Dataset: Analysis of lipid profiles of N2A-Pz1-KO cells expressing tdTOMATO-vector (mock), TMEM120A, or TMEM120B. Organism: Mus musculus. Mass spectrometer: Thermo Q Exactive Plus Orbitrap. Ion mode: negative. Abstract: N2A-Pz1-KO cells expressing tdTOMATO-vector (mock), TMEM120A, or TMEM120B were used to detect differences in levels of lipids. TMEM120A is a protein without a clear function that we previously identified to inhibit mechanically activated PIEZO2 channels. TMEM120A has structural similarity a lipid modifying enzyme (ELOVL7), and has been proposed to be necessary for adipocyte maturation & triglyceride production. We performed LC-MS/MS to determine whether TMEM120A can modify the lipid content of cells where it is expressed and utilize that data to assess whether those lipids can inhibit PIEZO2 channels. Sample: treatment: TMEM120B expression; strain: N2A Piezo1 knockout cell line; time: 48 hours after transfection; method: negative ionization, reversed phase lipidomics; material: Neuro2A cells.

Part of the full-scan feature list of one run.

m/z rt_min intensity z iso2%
716.3376 8.81 1.7e5 - -
286.2103 8.81 5.3e4 - -
880.3458 8.81 5.2e4 - -
403.1947 8.81 4.2e4 - -
304.2030 8.82 8.7e4 - -
556.2654 8.82 7.9e4 1 -
285.2434 8.82 7.2e4 - -
620.3182 8.82 6.1e4 - -
369.1510 8.82 4.7e4 - -
614.3462 8.83 8.5e4 1 -
221.1546 8.84 2.6e5 - -
222.1580 8.84 7.0e4 - -
843.3170 8.84 5.8e4 - -
744.2721 8.84 4.2e4 - -
375.2365 8.84 4.1e4 - -
478.2937 8.85 1.2e5 - -
600.3121 8.85 8.2e4 - -
264.0336 8.85 4.9e4 - -
679.3087 8.86 3.3e5 1 -
227.0539 8.86 2.3e5 1 -
761.3129 8.87 1.1e5 - -
270.2154 8.87 1.2e5 - -
426.2609 8.87 7.0e4 - -
513.3098 8.88 9.2e4 - -
1090.6245 8.88 4.6e4 - -
538.3144 8.89 1.9e5 1 -
557.3361 8.89 6.3e4 - -
279.1634 8.89 5.2e4 - -
231.1389 8.89 4.4e4 - -
943.5833 8.90 8.6e4 1 -
628.3827 8.90 8.1e4 1 -
382.2348 8.90 8.1e4 - -
901.5346 8.90 6.7e4 - -
383.1688 8.90 5.2e4 - -
614.2686 8.91 2.1e5 1 -
421.2028 8.91 1.4e5 - -
309.1454 8.91 1.0e5 1 -
627.2718 8.91 4.3e4 - -
1048.5760 8.91 4.3e4 - -
425.2575 8.92 2.7e5 - -
469.2837 8.92 1.5e5 - -
545.2684 8.92 9.7e4 - -
301.2382 8.92 4.6e4 - -
471.2619 8.92 4.4e4 2 -
239.1287 8.93 5.8e4 - -
778.2770 8.93 4.9e4 - -
453.2707 8.93 4.4e4 - -
708.2725 8.93 4.2e4 - -
243.1964 8.94 1.4e5 1 -
253.2172 8.94 4.3e4 - -
626.2686 8.94 1.0e5 - -
536.2987 8.94 6.8e4 - -
412.1375 8.95 4.4e4 - -
696.2728 8.96 8.7e4 - -
278.1477 8.96 8.6e4 - -
396.1426 8.96 5.5e4 - -
341.1954 8.97 1.6e5 - -
512.3353 8.97 1.6e5 1 -
264.0335 8.97 5.3e4 - -
445.2244 8.97 4.2e4 - -
586.3722 8.98 8.2e4 - -
311.2226 8.99 1.7e5 - -
458.3485 8.99 1.5e5 1 -
557.3094 8.99 1.4e5 1 -
226.0575 8.99 1.3e5 - -
516.3318 9.00 2.5e5 1 -
346.1445 9.00 1.0e5 - -
483.2512 9.00 8.9e4 - -
622.3336 9.00 8.4e4 - -
341.2064 9.00 6.3e4 - -
594.2809 9.00 4.6e4 - -
648.3231 9.00 5.0e4 - -
491.2386 9.00 4.9e4 - -
313.2382 9.02 7.0e4 - -
404.3379 9.03 8.2e4 - -
591.2912 9.04 1.4e5 1 -
208.9908 9.04 6.6e4 - -
647.3197 9.05 1.5e5 - -
572.2993 9.06 2.8e5 1 -
417.2103 9.06 1.7e5 - -
283.2277 9.06 1.1e5 - -
585.3041 9.06 5.7e4 - -
951.5519 9.06 5.6e4 1 -
303.1790 9.06 5.3e4 - -
200.1736 9.07 1.2e5 - -
438.2623 9.07 6.6e4 - -
418.2136 9.08 6.4e4 - -
304.1983 9.08 5.2e4 - -
470.2540 9.08 5.0e4 - -
482.2886 9.09 8.1e4 - -
261.0242 9.09 6.0e4 - -
305.1947 9.10 9.3e4 - -
331.2043 9.11 6.9e4 - -
708.3500 9.11 4.7e4 - -
227.0539 9.12 2.5e5 - -
321.2433 9.12 4.7e4 - -
742.3530 9.12 4.4e4 - -
504.4264 9.13 8.1e4 - -
564.3303 9.13 5.4e4 - -
660.3488 9.13 1.4e5 1 -
684.3506 9.13 1.0e5 - -
471.2622 9.13 5.0e4 - -
766.3547 9.13 4.6e4 - -
512.2774 9.13 4.3e4 - -
281.1732 9.15 5.7e4 - -
741.3835 9.15 4.1e4 - -
250.1528 9.16 8.8e4 - -
584.3281 9.16 8.6e4 - -
281.2120 9.16 7.3e4 - -
443.2988 9.16 4.2e4 - -
300.2259 9.17 1.3e5 - -
211.1702 9.17 7.1e4 - -
227.0539 9.18 3.2e5 - -
688.2853 9.18 1.1e5 1 -
583.3247 9.19 2.8e5 - -
459.2514 9.19 1.7e5 - -
352.2241 9.19 1.4e5 - -
442.2954 9.19 1.4e5 - -
460.4002 9.19 1.0e5 1 -
705.3242 9.19 6.9e4 1 -
1020.6163 9.19 5.7e4 - -
548.2988 9.20 2.4e5 1 -
265.1635 9.20 8.5e4 - -
517.2544 9.20 8.1e4 1 -
239.0596 9.21 1.1e5 - -
770.2898 9.21 5.4e4 - -
460.2545 9.21 5.3e4 - -
1043.6123 9.21 4.8e4 - -
490.2937 9.21 4.2e4 - -
549.0359 9.21 4.1e4 - -
544.3038 9.22 4.4e4 - -
977.5673 9.23 2.5e5 1 -
746.2877 9.23 1.6e5 - -
1025.5665 9.23 1.3e5 1 -
220.0279 9.23 1.0e5 1 -
1019.6130 9.23 7.7e4 - -
644.2966 9.23 6.5e4 - -
210.9865 9.23 5.6e4 - -
828.2917 9.23 5.0e4 - -
599.2576 9.23 4.7e4 - -
430.3535 9.23 4.7e4 - -
642.2896 9.23 4.5e4 - -
248.0799 9.23 4.3e4 - -
377.2462 9.23 4.2e4 - -
534.2363 9.23 4.1e4 - -
1001.5671 9.24 3.0e5 1 19
611.3199 9.24 1.1e5 1 -
1023.5476 9.24 9.8e4 1 -
267.1601 9.24 9.1e4 - -
585.2554 9.24 7.7e4 1 -
353.2155 9.24 7.1e4 - -
571.3515 9.24 7.1e4 - -
514.2935 9.24 6.4e4 - -
203.9459 9.24 5.5e4 - -
499.9219 9.24 4.8e4 - -
999.5487 9.25 1.1e5 1 -
300.2623 9.25 1.0e5 - -
615.3782 9.25 5.8e4 1 -
343.2658 9.25 4.7e4 - -
598.2548 9.25 4.2e4 - -
559.2843 9.26 2.1e5 - -
330.2647 9.26 1.8e5 1 -
953.5676 9.26 7.8e4 1 -
558.2367 9.26 7.0e4 - -
714.3563 9.26 6.5e4 - -
726.3005 9.26 5.1e4 - -
1077.6176 9.26 5.0e4 - -
640.2841 9.26 1.9e5 1 -
201.0254 9.26 1.6e5 - -
281.2484 9.26 1.2e5 - -
538.3505 9.26 1.0e5 1 -
608.3563 9.26 8.0e4 - -
484.3642 9.26 7.3e4 - -
1047.5476 9.26 6.2e4 - -
747.2910 9.26 5.8e4 - -
375.2364 9.26 4.5e4 - -
534.2617 9.26 4.3e4 - -
439.2732 9.27 3.2e5 - -
535.3035 9.27 1.1e5 - -
482.2540 9.27 6.4e4 2 -
979.5732 9.27 5.2e4 - -
1105.5518 9.27 4.9e4 - -
483.2994 9.28 2.1e5 1 -
527.3250 9.28 1.5e5 1 -
713.3527 9.28 1.3e5 - -
622.3724 9.28 9.2e4 - -
560.2872 9.28 5.0e4 - -
388.3065 9.28 4.8e4 - -
274.1447 9.28 4.6e4 - -
266.1511 9.29 1.0e5 - -
233.0296 9.29 6.6e4 - -
207.9944 9.29 4.8e4 - -
315.2538 9.29 4.6e4 - -
251.1651 9.31 9.5e4 - -
722.2880 9.31 8.1e4 - -
1027.5806 9.31 7.4e4 - -
307.0412 9.31 5.5e4 - -
276.1603 9.31 4.5e4 - -
267.1435 9.32 4.9e4 - -
488.2778 9.32 3.2e5 1 -
